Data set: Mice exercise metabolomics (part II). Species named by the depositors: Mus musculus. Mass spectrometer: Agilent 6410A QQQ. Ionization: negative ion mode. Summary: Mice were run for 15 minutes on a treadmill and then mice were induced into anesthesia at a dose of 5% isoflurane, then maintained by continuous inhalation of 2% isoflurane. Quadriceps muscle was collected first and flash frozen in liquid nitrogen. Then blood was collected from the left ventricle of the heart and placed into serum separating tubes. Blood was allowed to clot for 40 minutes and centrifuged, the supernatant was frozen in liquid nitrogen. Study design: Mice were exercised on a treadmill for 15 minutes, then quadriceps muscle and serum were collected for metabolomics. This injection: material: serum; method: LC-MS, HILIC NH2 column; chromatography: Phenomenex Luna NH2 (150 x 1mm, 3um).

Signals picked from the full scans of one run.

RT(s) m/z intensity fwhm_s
493 199.809 9.0e2 9
493 280.988 9.0e2 8
493 494.965 7.5e2 5
494 199.805 1.3e3 68
494 330.972 9.2e2 8
494 480.971 7.0e2 57
495 316.063 1.0e3 39
495 326.032 1.0e3 13
495 276.050 8.9e2 10
495 211.064 8.9e2 19
496 284.268 1.1e3 44
496 126.906 7.5e2 54
497 160.841 9.5e2 7
497 173.959 7.9e2 72
498 325.019 1.4e3 8
498 444.977 9.4e2 110
500 160.844 9.9e2 16
500 494.972 7.9e2 15
501 172.833 8.7e2 27
502 275.112 7.2e2 13
503 130.994 1.9e3 368
503 230.985 1.4e3 4
503 325.026 1.2e3 14
504 161.843 1.1e3 44
504 225.081 9.6e2 20
505 129.093 1.2e3 22
505 257.924 8.0e2 12
505 314.906 7.6e2 36
505 380.974 7.2e2 17
506 265.152 1.1e3 15
506 94.925 7.2e2 11
508 339.038 1.1e3 18
511 177.044 1.2e3 12
511 152.940 9.0e2 30
511 281.249 7.9e2 63
511 275.106 7.8e2 8
511 209.938 7.4e2 11
512 276.053 8.7e2 13
513 116.966 8.2e2 10
513 172.834 7.8e2 9
513 331.103 7.6e2 11
514 727.994 9.0e2 176
515 233.000 1.0e3 19
515 244.985 7.3e2 36
516 288.070 9.3e2 27
516 332.918 8.5e2 58
517 794.949 7.7e2 29
519 380.976 8.2e2 15
519 276.059 7.6e2 5
519 271.156 7.0e2 11
522 195.035 8.9e2 11
522 214.145 7.1e2 13
523 172.831 9.4e2 38
523 129.056 7.2e2 43
523 430.973 7.1e2 24
523 116.963 6.9e2 21
525 271.087 1.4e3 56
525 233.003 1.0e3 5
525 327.018 7.6e2 13
525 253.017 7.0e2 16
526 286.109 7.9e2 5
526 257.929 7.7e2 12
526 250.983 7.4e2 24
527 262.066 7.3e2 7
528 326.033 1.1e3 35
529 227.203 1.6e3 106
529 230.987 1.5e3 140
529 177.042 1.2e3 29
529 331.104 8.1e2 8
529 234.006 8.0e2 8
530 209.069 1.3e3 69
531 284.269 9.6e2 63
531 235.182 8.6e2 24
532 329.100 1.0e3 21
532 241.220 9.6e2 4
532 261.133 9.5e2 12
534 330.976 9.5e2 6
535 129.093 1.2e3 46
535 286.104 9.2e2 10
535 262.064 8.2e2 22
536 325.027 1.3e3 13
536 194.988 7.9e2 98
537 116.967 8.8e2 13
538 241.218 9.9e2 54
539 255.822 9.0e2 18
539 250.984 7.5e2 7
540 225.084 9.1e2 10
541 136.937 1.2e3 46
541 487.286 9.0e2 7
542 326.031 1.1e3 36
542 330.087 8.7e2 14
543 176.984 1.2e3 67
543 265.031 7.1e2 9
544 208.071 2.0e3 16
544 312.910 1.3e3 53
544 330.979 1.0e3 10
544 276.053 8.6e2 13
546 233.000 1.1e3 24
546 330.082 1.1e3 54
546 250.980 7.4e2 7
547 329.095 1.0e3 13
548 316.068 8.4e2 15
548 330.974 7.8e2 8
548 329.923 7.2e2 19
549 256.240 1.7e3 8
549 209.934 7.7e2 20
549 185.155 7.3e2 35
550 195.036 9.8e2 26
552 261.133 1.0e3 28
553 162.840 1.2e3 79
553 209.066 1.1e3 12
554 225.085 7.9e2 13
556 487.297 1.1e3 61
556 174.060 8.8e2 11
556 235.183 8.5e2 24
556 341.032 7.1e2 12
557 180.992 1.4e3 118
557 288.914 9.5e2 8
557 644.960 7.1e2 28
558 176.986 1.2e3 7
558 172.832 9.1e2 21
558 331.109 8.8e2 13
559 256.237 1.6e3 66
559 388.132 7.4e2 15
562 194.907 1.2e3 64
562 192.071 7.3e2 67
563 317.090 7.2e2 12
565 159.846 1.5e3 55
565 194.909 9.8e2 21
566 330.975 1.1e3 23
566 195.033 8.2e2 9
566 344.978 7.4e2 17
567 262.065 8.5e2 16
567 275.109 7.4e2 27
567 251.035 7.3e2 15
569 161.843 1.5e3 61
570 209.935 9.8e2 31
570 225.080 9.0e2 22
571 177.040 1.2e3 27
572 880.022 1.1e3 161
573 271.088 1.3e3 31
573 276.053 1.2e3 21
573 129.094 1.1e3 22
573 250.042 1.1e3 39
573 170.834 1.0e3 77
573 444.979 7.0e2 16
574 487.288 1.0e3 12
574 257.926 8.4e2 38
574 277.052 7.9e2 17
575 259.922 7.4e2 44
576 312.909 1.7e3 22
576 180.994 9.7e2 11
576 314.907 8.5e2 29
576 470.256 7.2e2 11
577 331.103 1.2e3 19
577 134.866 7.4e2 7
578 198.957 8.5e2 13
578 136.892 8.3e2 53
579 365.031 1.0e3 13
579 288.070 9.8e2 40
579 262.067 9.0e2 10
579 164.837 8.1e2 22
582 169.835 7.0e2 103
583 250.040 1.1e3 12
583 347.090 1.1e3 63
584 211.066 1.0e3 77
585 334.149 8.3e2 20
586 241.218 8.7e2 51
587 417.074 1.6e3 63
588 312.908 1.4e3 7
588 209.937 8.9e2 12
589 275.108 8.9e2 19
590 194.910 1.1e3 16
590 262.062 8.7e2 12
590 288.072 8.4e2 10
592 316.064 1.1e3 52
592 132.867 7.8e2 6
592 444.977 7.3e2 15
593 232.998 9.4e2 22
595 329.092 8.8e2 11
596 487.294 1.0e3 21
596 388.131 7.3e2 9
596 230.918 7.0e2 11
597 330.079 1.0e3 7
598 304.063 7.5e2 48
599 261.133 9.3e2 18
600 312.909 1.2e3 31
601 129.092 1.1e3 78
601 152.938 7.6e2 8
602 326.031 1.3e3 58
602 164.837 7.8e2 14
602 255.822 7.3e2 22
603 250.981 1.2e3 22
603 233.003 9.8e2 17
603 262.062 8.9e2 6
603 195.037 8.3e2 12
603 271.157 7.4e2 16
604 258.922 1.8e3 48
604 177.039 1.2e3 14
604 334.145 7.1e2 18
